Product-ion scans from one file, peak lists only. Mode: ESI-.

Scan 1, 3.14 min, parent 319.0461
319.0461:100

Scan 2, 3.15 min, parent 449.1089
449.1088:100

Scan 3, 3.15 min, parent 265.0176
265.0177:100 124.0166:21

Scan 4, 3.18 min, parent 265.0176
265.0176:100

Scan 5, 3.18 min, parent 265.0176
265.0176:100 124.0167:22

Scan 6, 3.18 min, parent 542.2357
542.2357:100

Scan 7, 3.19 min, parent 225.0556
225.0617:32 225.0556:100 224.0563:15

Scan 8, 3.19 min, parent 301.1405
301.1405:100

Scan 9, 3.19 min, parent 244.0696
244.0696:17 243.0662:100

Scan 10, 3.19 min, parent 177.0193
177.0193:100

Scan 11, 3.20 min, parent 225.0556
225.0557:100 202.0788:3

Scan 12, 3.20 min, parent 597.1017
597.1018:100

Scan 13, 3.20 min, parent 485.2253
485.2253:100

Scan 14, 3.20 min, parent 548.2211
548.2211:100

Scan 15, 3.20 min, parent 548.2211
548.2205:8 61.9884:100

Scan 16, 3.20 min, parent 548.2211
548.2211:8 61.9884:100

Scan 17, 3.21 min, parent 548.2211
202.0788:6 61.9884:100

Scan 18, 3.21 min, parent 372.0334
372.0334:100

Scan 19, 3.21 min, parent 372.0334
372.0336:40 287.0560:100 261.9968:34 243.0662:95 225.0556:41 202.0788:21 177.0192:80 109.0295:61

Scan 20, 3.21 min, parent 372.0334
372.0331:53 287.0560:100 243.0663:88 177.0192:75 109.0295:58

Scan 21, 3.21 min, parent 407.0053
288.0595:16 287.0562:100 243.0663:15 202.0788:12 181.0717:15 177.0193:6

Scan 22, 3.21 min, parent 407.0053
407.0057:86 287.0564:100 243.0666:95

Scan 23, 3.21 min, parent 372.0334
287.0565:23 243.0665:50 225.0560:37 202.0788:12 177.0195:59 135.0089:11 109.0297:100 105.0347:10 61.9885:11

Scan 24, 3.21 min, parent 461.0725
461.0725:100

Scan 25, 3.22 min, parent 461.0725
461.0715:32 300.0277:100

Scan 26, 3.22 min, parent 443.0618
443.0619:100

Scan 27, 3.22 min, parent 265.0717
265.0717:100

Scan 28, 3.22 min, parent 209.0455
209.0455:100 207.0508:12

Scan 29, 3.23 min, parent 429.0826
429.0826:100

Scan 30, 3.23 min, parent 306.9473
306.9474:100

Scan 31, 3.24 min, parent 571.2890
571.2888:6 569.2830:100

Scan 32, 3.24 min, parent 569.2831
569.2830:100

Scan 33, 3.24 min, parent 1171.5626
1171.5626:100

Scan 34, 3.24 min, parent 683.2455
96.9603:100

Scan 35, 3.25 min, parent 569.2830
569.2839:100 285.1460:30

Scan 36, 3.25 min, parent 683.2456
683.2462:21 585.2776:14 96.9602:100

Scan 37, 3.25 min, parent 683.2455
587.2835:7 586.2811:30 585.2781:100

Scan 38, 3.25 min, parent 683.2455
96.9602:100

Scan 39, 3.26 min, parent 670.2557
670.2559:100

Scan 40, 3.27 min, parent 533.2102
533.2101:100

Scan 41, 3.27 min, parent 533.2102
533.2094:6 202.0788:7 61.9884:100

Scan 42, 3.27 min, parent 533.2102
533.2108:10 61.9885:100

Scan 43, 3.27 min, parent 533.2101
533.2111:6 202.0788:7 61.9884:100

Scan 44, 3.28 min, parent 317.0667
317.0667:100

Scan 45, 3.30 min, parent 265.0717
265.0718:100 261.0769:18

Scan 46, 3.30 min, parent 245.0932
245.0932:100

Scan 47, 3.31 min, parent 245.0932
245.0935:100 203.0828:35

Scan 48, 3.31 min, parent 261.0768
261.0768:100

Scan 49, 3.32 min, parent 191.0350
191.0355:100 176.0119:2

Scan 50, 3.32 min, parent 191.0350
191.0350:100

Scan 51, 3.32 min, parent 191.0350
191.0351:100 176.0116:2 149.0245:1

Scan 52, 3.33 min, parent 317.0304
317.0304:100

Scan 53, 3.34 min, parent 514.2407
514.2408:100

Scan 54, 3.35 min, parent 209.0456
209.0455:100 207.0509:60

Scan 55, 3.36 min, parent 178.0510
178.0510:100

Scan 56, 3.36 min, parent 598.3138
598.3141:100

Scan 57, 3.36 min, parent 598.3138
598.3140:100 529.2431:25 225.0770:25

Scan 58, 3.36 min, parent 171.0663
171.0663:27 127.0765:100

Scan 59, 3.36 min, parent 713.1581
713.1581:100 711.1579:76 710.1583:66 709.1576:33 708.1622:14 707.1592:52

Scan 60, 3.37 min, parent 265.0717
265.0716:94 221.0817:100
